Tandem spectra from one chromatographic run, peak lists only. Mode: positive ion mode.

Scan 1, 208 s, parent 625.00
184.074 <6>
191.082 <54>
287.056 <15>
307.129 <14>
325.140 <9>
347.122 <100>
348.125 <16>
394.232 <24>
433.204 <6>
506.332 <7>

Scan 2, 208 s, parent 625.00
184.074 <13>
191.082 <62>
287.055 <35>
307.128 <14>
325.141 <12>
347.122 <100>
348.125 <16>
394.232 <59>
433.204 <16>
506.332 <17>

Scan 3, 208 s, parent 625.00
84.960 <21>
184.073 <20>
191.082 <43>
279.094 <18>
287.056 <63>
347.122 <66>
394.231 <100>
395.235 <18>
433.204 <27>
506.332 <30>

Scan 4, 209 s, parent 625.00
84.960 <19>
184.074 <22>
191.082 <18>
287.056 <71>
303.142 <17>
347.122 <25>
394.232 <100>
395.235 <20>
433.204 <28>
506.331 <30>

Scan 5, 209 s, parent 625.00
84.960 <18>
184.073 <28>
279.094 <14>
287.056 <85>
303.142 <17>
394.231 <100>
395.234 <19>
433.205 <28>
506.332 <28>
539.268 <17>

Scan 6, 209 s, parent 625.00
84.960 <14>
184.074 <37>
287.055 <98>
303.143 <18>
394.232 <100>
395.235 <19>
433.203 <28>
479.285 <16>
506.332 <27>
539.266 <14>

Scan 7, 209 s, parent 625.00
84.960 <12>
184.074 <37>
287.056 <99>
288.060 <14>
303.143 <12>
394.232 <100>
395.234 <17>
433.204 <25>
479.284 <13>
506.332 <20>

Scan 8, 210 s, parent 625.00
184.074 <25>
287.056 <83>
288.059 <11>
289.163 <9>
303.141 <10>
319.173 <10>
394.232 <100>
395.235 <19>
433.204 <20>
506.332 <17>

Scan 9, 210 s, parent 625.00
184.074 <17>
266.185 <8>
287.056 <63>
288.059 <9>
289.163 <8>
303.142 <8>
394.232 <100>
395.234 <19>
433.204 <18>
506.332 <16>

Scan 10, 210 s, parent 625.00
84.960 <9>
184.074 <14>
287.056 <60>
289.163 <10>
303.141 <8>
394.232 <100>
395.234 <19>
433.204 <20>
439.158 <8>
506.332 <17>

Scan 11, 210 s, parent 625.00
184.073 <11>
287.055 <62>
289.162 <13>
303.142 <10>
319.173 <9>
394.231 <100>
395.234 <19>
433.204 <23>
439.158 <13>
506.332 <18>

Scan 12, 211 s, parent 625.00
184.074 <12>
287.056 <65>
289.163 <16>
303.142 <13>
394.232 <100>
395.234 <18>
433.205 <26>
439.157 <14>
506.331 <22>
539.268 <12>

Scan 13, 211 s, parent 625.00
219.098 <14>
287.056 <67>
289.162 <18>
303.142 <16>
319.172 <18>
394.232 <100>
395.234 <17>
433.205 <31>
506.332 <27>
539.268 <15>

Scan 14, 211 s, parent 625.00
219.098 <15>
287.056 <64>
289.162 <19>
303.142 <22>
319.173 <21>
394.231 <100>
395.234 <17>
433.204 <30>
506.332 <29>
539.268 <15>

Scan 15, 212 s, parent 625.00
219.099 <15>
287.056 <62>
289.162 <20>
303.142 <24>
319.173 <19>
394.232 <100>
395.234 <18>
433.204 <31>
506.332 <34>
539.267 <16>

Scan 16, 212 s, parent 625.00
84.960 <17>
219.098 <17>
287.056 <59>
289.163 <23>
295.062 <17>
303.141 <28>
394.231 <100>
395.234 <20>
433.204 <38>
506.332 <37>

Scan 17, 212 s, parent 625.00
287.056 <48>
289.163 <33>
295.061 <18>
303.143 <30>
394.232 <100>
395.236 <19>
407.190 <15>
433.204 <46>
506.332 <39>
539.269 <15>

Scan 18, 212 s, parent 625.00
84.960 <39>
287.056 <36>
289.164 <40>
295.062 <16>
303.142 <31>
394.232 <100>
395.235 <17>
407.191 <15>
433.206 <45>
506.332 <31>

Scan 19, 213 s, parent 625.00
287.056 <27>
289.163 <33>
295.061 <13>
303.142 <20>
394.231 <100>
395.234 <18>
407.189 <15>
433.204 <40>
506.332 <31>
539.267 <12>

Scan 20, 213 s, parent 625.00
287.056 <19>
289.163 <20>
295.060 <8>
303.141 <10>
393.209 <11>
394.231 <100>
395.234 <18>
407.189 <12>
433.204 <27>
506.332 <24>

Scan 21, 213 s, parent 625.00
84.960 <6>
114.092 <6>
287.056 <14>
289.163 <11>
393.209 <16>
394.231 <100>
395.234 <19>
407.190 <11>
433.204 <15>
506.331 <21>

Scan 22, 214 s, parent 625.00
114.092 <6>
184.074 <8>
287.056 <13>
393.210 <24>
394.231 <100>
395.234 <18>
407.189 <11>
433.204 <9>
506.332 <23>
539.270 <6>

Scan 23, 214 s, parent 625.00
84.960 <7>
114.092 <6>
184.074 <10>
287.056 <17>
393.209 <42>
394.231 <100>
395.234 <18>
407.189 <14>
506.332 <29>
507.335 <6>

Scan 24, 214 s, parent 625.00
84.960 <7>
184.074 <14>
287.056 <20>
393.210 <75>
394.229 <100>
395.232 <18>
407.189 <20>
506.332 <39>
507.334 <9>
539.268 <7>

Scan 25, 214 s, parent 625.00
184.074 <12>
219.098 <7>
287.056 <18>
393.210 <100>
394.228 <73>
395.232 <13>
407.189 <18>
409.185 <7>
506.332 <37>
507.334 <9>

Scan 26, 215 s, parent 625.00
184.074 <11>
205.094 <6>
287.055 <13>
393.210 <100>
394.226 <50>
395.230 <8>
407.189 <14>
409.185 <6>
506.332 <29>
507.335 <7>

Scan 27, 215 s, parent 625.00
104.108 <5>
184.074 <9>
287.057 <13>
393.210 <100>
394.226 <44>
395.229 <7>
407.189 <10>
409.184 <5>
506.332 <25>
507.335 <6>

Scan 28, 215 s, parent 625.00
184.074 <8>
287.056 <11>
393.210 <100>
394.226 <46>
395.230 <8>
407.189 <8>
409.185 <5>
506.332 <25>
507.335 <6>

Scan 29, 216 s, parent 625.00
184.074 <7>
287.056 <10>
393.210 <100>
394.227 <51>
395.229 <9>
407.190 <6>
409.184 <5>
506.332 <29>
507.334 <7>

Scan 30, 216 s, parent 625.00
184.074 <8>
287.056 <11>
393.210 <100>
394.226 <53>
395.230 <9>
407.189 <5>
409.184 <5>
506.332 <32>
507.335 <8>

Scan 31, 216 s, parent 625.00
184.074 <8>
287.056 <10>
393.210 <100>
394.226 <47>
395.230 <8>
407.190 <4>
409.185 <5>
506.332 <29>
507.335 <7>

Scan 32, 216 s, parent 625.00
184.074 <8>
287.056 <10>
393.210 <100>
394.224 <38>
395.227 <6>
407.189 <4>
409.183 <5>
506.332 <25>
507.335 <6>

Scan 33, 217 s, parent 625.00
184.073 <7>
287.056 <9>
393.210 <100>
394.222 <30>
395.225 <5>
407.190 <4>
409.184 <5>
429.176 <5>
506.332 <20>
507.336 <5>

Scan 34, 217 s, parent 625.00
184.074 <7>
287.056 <9>
393.210 <100>
394.220 <26>
407.190 <4>
409.183 <5>
506.332 <21>
507.335 <5>

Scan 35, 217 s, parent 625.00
184.074 <7>
205.095 <5>
287.056 <10>
393.210 <100>
394.220 <25>
395.223 <4>
407.190 <4>
409.183 <5>
506.332 <25>
507.335 <6>

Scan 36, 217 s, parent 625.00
184.074 <9>
205.095 <7>
287.056 <10>
393.210 <100>
394.221 <27>
395.224 <4>
407.190 <4>
409.184 <5>
506.332 <26>
507.335 <7>

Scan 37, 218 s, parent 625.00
104.107 <6>
184.074 <12>
205.095 <6>
287.056 <9>
393.210 <100>
394.223 <33>
395.226 <5>
407.189 <5>
506.332 <22>
507.335 <5>

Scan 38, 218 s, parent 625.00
104.107 <8>
184.074 <15>
287.056 <7>
393.210 <100>
394.223 <34>
395.227 <6>
407.189 <6>
409.185 <5>
428.205 <6>
506.332 <13>

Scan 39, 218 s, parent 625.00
104.107 <9>
133.086 <4>
184.074 <17>
287.056 <7>
393.210 <100>
394.224 <31>
407.190 <9>
409.184 <7>
428.206 <7>
506.332 <9>

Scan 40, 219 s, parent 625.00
104.107 <5>
184.074 <11>
287.056 <5>
393.210 <100>
394.220 <21>
407.190 <7>
409.184 <6>
428.205 <4>

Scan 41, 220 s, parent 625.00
184.074 <5>
287.056 <13>
289.163 <10>
303.142 <5>
362.242 <10>
393.210 <100>
394.215 <18>
409.183 <5>
411.127 <7>
506.332 <15>

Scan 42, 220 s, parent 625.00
287.055 <30>
289.163 <23>
295.060 <11>
303.142 <15>
362.242 <21>
393.210 <100>
394.215 <17>
411.127 <20>
445.114 <11>
506.332 <41>

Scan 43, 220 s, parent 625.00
287.056 <70>
289.163 <55>
295.061 <44>
303.142 <42>
362.241 <35>
393.210 <97>
411.127 <43>
427.103 <36>
445.114 <46>
506.332 <100>

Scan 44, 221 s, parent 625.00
287.056 <71>
289.162 <49>
295.061 <52>
303.142 <37>
393.209 <37>
409.094 <29>
411.127 <32>
427.103 <39>
445.114 <51>
506.332 <100>

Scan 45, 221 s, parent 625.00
287.056 <75>
289.163 <57>
295.061 <44>
303.142 <31>
409.094 <27>
427.104 <39>
445.114 <45>
477.233 <28>
506.332 <100>
507.335 <24>

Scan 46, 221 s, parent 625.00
287.057 <62>
289.164 <56>
295.061 <26>
303.143 <19>
427.103 <20>
445.114 <26>
477.231 <21>
493.301 <24>
506.333 <100>
507.335 <25>

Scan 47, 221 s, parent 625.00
84.960 <11>
287.056 <43>
289.163 <49>
295.061 <10>
303.142 <11>
445.114 <13>
477.230 <19>
493.301 <24>
506.332 <100>
507.335 <26>

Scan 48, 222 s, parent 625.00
84.960 <8>
287.056 <30>
289.163 <40>
303.141 <8>
347.169 <7>
477.232 <15>
493.300 <15>
506.332 <100>
507.335 <27>
583.293 <7>

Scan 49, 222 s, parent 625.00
84.960 <6>
287.056 <32>
289.163 <32>
303.141 <8>
347.168 <7>
477.231 <14>
493.300 <12>
506.332 <100>
507.335 <26>
583.293 <6>

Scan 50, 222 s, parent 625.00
287.056 <60>
288.059 <9>
289.163 <28>
303.142 <11>
347.169 <8>
477.232 <20>
493.302 <11>
506.333 <100>
507.336 <27>
583.294 <7>

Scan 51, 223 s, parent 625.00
287.056 <100>
288.059 <16>
289.163 <21>
303.142 <15>
347.168 <10>
477.231 <21>
493.300 <8>
506.332 <75>
507.334 <19>
583.294 <8>

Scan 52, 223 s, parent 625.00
127.040 <8>
287.056 <100>
288.059 <16>
289.163 <13>
303.142 <11>
347.168 <9>
477.231 <20>
493.301 <8>
506.332 <45>
507.335 <11>

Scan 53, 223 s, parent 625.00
120.081 <8>
287.056 <100>
288.060 <15>
289.163 <12>
303.142 <10>
347.169 <11>
477.232 <23>
493.301 <12>
506.331 <32>
507.335 <8>

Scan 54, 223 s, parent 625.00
120.081 <11>
287.056 <100>
288.059 <15>
289.163 <17>
303.141 <10>
347.169 <16>
361.148 <11>
477.231 <31>
493.301 <17>
506.331 <38>

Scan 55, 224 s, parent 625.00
120.081 <13>
287.056 <100>
288.060 <13>
289.163 <28>
347.169 <28>
361.148 <17>
477.231 <47>
493.300 <23>
506.332 <72>
507.334 <17>

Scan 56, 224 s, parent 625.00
84.960 <12>
287.056 <57>
289.163 <23>
347.168 <29>
361.148 <15>
363.199 <12>
477.232 <40>
493.300 <20>
506.332 <100>
507.335 <24>

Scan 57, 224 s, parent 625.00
84.960 <29>
287.058 <28>
289.163 <15>
347.170 <30>
361.148 <11>
363.200 <10>
477.234 <32>
493.302 <10>
506.334 <100>
507.337 <24>

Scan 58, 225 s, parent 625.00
84.960 <11>
287.058 <25>
289.162 <10>
347.168 <35>
361.147 <11>
363.201 <14>
378.189 <10>
477.232 <41>
506.332 <100>
507.335 <25>

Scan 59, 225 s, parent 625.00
84.960 <16>
287.057 <30>
333.154 <16>
347.168 <54>
361.149 <13>
363.199 <17>
378.189 <19>
477.232 <62>
506.332 <100>
507.335 <23>

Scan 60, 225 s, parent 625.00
84.960 <18>
287.057 <40>
333.154 <25>
347.168 <66>
363.200 <22>
378.189 <34>
477.232 <100>
478.236 <19>
506.332 <73>
507.334 <17>

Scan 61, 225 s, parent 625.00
84.960 <17>
201.048 <15>
287.056 <36>
347.169 <53>
361.147 <15>
363.200 <21>
378.190 <32>
477.232 <100>
478.236 <19>
506.332 <32>

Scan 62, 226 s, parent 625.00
84.960 <15>
287.056 <35>
319.173 <15>
333.189 <20>
347.168 <42>
363.199 <23>
378.190 <24>
451.216 <16>
477.231 <100>
478.236 <20>

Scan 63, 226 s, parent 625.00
84.960 <22>
287.056 <49>
333.187 <37>
347.169 <53>
361.148 <20>
363.198 <35>
451.215 <24>
469.133 <20>
477.232 <100>
478.236 <20>

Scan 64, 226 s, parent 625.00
84.960 <28>
184.074 <37>
287.056 <80>
333.188 <67>
347.168 <74>
363.200 <53>
437.235 <43>
451.216 <44>
469.133 <34>
477.231 <100>

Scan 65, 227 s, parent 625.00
184.074 <51>
287.055 <95>
333.189 <83>
347.168 <99>
362.242 <44>
363.199 <43>
437.235 <100>
451.216 <58>
469.131 <45>
477.231 <62>

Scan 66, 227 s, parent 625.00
84.960 <18>
184.073 <21>
287.056 <51>
333.189 <45>
347.168 <53>
362.241 <26>
411.127 <27>
437.236 <100>
451.216 <38>
469.133 <32>

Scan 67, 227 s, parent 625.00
287.056 <33>
333.189 <23>
347.169 <29>
362.242 <16>
411.128 <18>
437.236 <100>
438.239 <18>
451.216 <27>
469.133 <23>
493.300 <14>

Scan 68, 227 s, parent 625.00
287.056 <22>
333.189 <15>
347.168 <18>
362.242 <10>
411.127 <10>
437.236 <100>
438.240 <19>
451.216 <17>
469.132 <16>
493.301 <12>

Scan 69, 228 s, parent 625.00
287.056 <17>
333.189 <13>
343.101 <6>
347.169 <17>
362.242 <7>
437.236 <100>
438.240 <20>
451.216 <13>
469.133 <12>
493.300 <9>

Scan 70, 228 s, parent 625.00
287.056 <14>
333.189 <12>
347.169 <15>
362.242 <6>
437.236 <100>
438.240 <19>
445.114 <8>
451.216 <9>
469.133 <10>
493.300 <6>

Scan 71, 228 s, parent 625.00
287.056 <13>
333.189 <15>
347.168 <12>
362.242 <6>
427.103 <5>
437.236 <100>
438.240 <19>
445.114 <8>
451.216 <7>
469.133 <9>

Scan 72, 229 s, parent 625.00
287.055 <14>
333.189 <14>
347.168 <8>
362.242 <7>
437.236 <100>
438.240 <19>
445.113 <6>
451.215 <6>
453.210 <6>
469.132 <8>

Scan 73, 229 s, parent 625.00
287.055 <14>
333.189 <11>
347.169 <5>
362.242 <7>
437.236 <100>
438.240 <18>
445.113 <4>
451.215 <5>
453.210 <5>
469.132 <7>

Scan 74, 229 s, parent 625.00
287.056 <15>
333.189 <6>
362.242 <6>
437.237 <100>
438.240 <19>
451.215 <4>
453.211 <5>
469.133 <7>

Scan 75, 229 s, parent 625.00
287.056 <16>
362.242 <4>
437.237 <100>
438.240 <18>
451.216 <4>
453.211 <5>
469.133 <7>

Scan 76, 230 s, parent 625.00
287.056 <18>
437.236 <100>
438.240 <19>
453.210 <5>
469.133 <8>

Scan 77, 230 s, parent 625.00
287.056 <20>
343.100 <4>
437.236 <100>
438.240 <19>
451.216 <4>
453.210 <5>
469.133 <9>

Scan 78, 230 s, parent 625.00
287.056 <21>
343.101 <4>
437.236 <100>
438.240 <19>
451.215 <4>
453.210 <5>
469.132 <9>

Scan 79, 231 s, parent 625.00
287.056 <17>
437.237 <100>
438.240 <19>
451.215 <4>
453.211 <5>
469.132 <8>

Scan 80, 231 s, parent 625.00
287.056 <13>
437.237 <100>
438.240 <20>
451.216 <4>
453.210 <5>
469.133 <6>

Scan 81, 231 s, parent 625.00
133.087 <5>
287.056 <11>
437.236 <100>
438.241 <15>
451.215 <6>
453.210 <7>
469.133 <5>

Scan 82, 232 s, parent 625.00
287.056 <12>
343.100 <8>
437.236 <100>
438.240 <19>
451.216 <6>
453.209 <6>
469.132 <16>

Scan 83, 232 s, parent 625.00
287.056 <22>
343.101 <18>
347.168 <6>
419.189 <6>
437.237 <100>
438.240 <18>
451.216 <7>
469.133 <34>
470.137 <7>
507.316 <8>

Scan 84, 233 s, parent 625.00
127.040 <11>
287.056 <55>
301.144 <12>
343.101 <34>
347.167 <19>
437.237 <100>
438.240 <19>
469.133 <65>
470.136 <12>
507.316 <21>

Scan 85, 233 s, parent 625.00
255.138 <17>
287.056 <100>
301.144 <24>
343.100 <34>
347.167 <36>
437.236 <60>
469.132 <69>
507.316 <43>
521.257 <18>
619.416 <20>

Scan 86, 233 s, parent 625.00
255.138 <15>
287.056 <100>
301.144 <19>
343.100 <15>
347.167 <25>
437.235 <18>
469.133 <29>
507.316 <44>
521.258 <20>
619.416 <20>

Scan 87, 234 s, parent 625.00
120.081 <11>
287.056 <100>
288.060 <15>
301.143 <13>
347.168 <18>
395.216 <14>
469.132 <13>
507.316 <45>
521.258 <23>
619.416 <22>

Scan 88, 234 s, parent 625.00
91.055 <10>
192.102 <9>
287.056 <100>
288.059 <15>
347.167 <12>
395.216 <14>
507.316 <49>
508.319 <12>
521.258 <29>
619.416 <25>

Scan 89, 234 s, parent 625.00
91.055 <12>
192.103 <11>
287.056 <100>
288.059 <14>
347.168 <10>
395.217 <18>
507.317 <57>
508.320 <13>
521.258 <36>
619.416 <28>

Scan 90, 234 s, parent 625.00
84.960 <11>
91.054 <12>
192.103 <13>
287.056 <100>
288.059 <15>
395.216 <20>
507.316 <79>
508.319 <19>
521.258 <45>
619.416 <37>

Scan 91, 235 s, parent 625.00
192.102 <13>
287.056 <83>
288.060 <11>
395.216 <20>
507.316 <100>
508.319 <26>
521.258 <49>
522.262 <11>
619.416 <38>
620.420 <11>

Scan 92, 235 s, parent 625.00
91.055 <10>
192.103 <12>
283.061 <9>
287.056 <63>
395.216 <18>
507.316 <100>
508.319 <25>
521.258 <40>
619.416 <32>
620.419 <10>

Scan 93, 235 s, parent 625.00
91.055 <11>
192.103 <12>
283.061 <11>
287.056 <62>
395.216 <20>
507.316 <100>
508.319 <24>
521.257 <39>
619.416 <31>
620.419 <10>

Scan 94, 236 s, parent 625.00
91.055 <15>
192.103 <12>
287.056 <68>
347.168 <13>
395.216 <31>
507.316 <100>
508.320 <25>
521.258 <41>
619.416 <38>
620.419 <12>

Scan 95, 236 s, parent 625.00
91.055 <21>
287.056 <83>
347.169 <18>
395.216 <50>
447.184 <15>
507.317 <100>
508.319 <24>
521.258 <49>
619.417 <52>
620.420 <15>

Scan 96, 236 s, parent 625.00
91.055 <25>
287.056 <85>
347.168 <21>
395.215 <60>
447.184 <24>
507.316 <100>
508.319 <25>
521.257 <54>
619.416 <72>
620.419 <23>

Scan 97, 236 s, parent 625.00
91.054 <22>
287.056 <86>
347.169 <24>
395.216 <60>
447.184 <26>
507.316 <100>
508.319 <26>
521.257 <63>
619.416 <87>
620.419 <28>

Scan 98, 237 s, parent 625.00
287.056 <76>
333.189 <21>
347.169 <24>
395.216 <43>
447.184 <20>
507.316 <100>
508.320 <25>
521.258 <73>
619.416 <80>
620.420 <27>

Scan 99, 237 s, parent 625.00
287.056 <62>
333.189 <31>
347.168 <22>
395.216 <29>
507.316 <100>
508.319 <24>
521.258 <85>
522.262 <19>
619.416 <67>
620.419 <21>

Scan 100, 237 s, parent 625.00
287.056 <53>
333.189 <42>
347.168 <21>
395.215 <19>
507.316 <100>
508.319 <25>
521.258 <77>
522.261 <17>
619.416 <55>
620.420 <18>

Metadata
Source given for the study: cover crops
Run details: method: UPLC T3 column, positive mode, Q-TOF DIA; material: root exudate; setting: hydroponic
Dataset: CoverCrop RootExudates LCMS/MS DIA
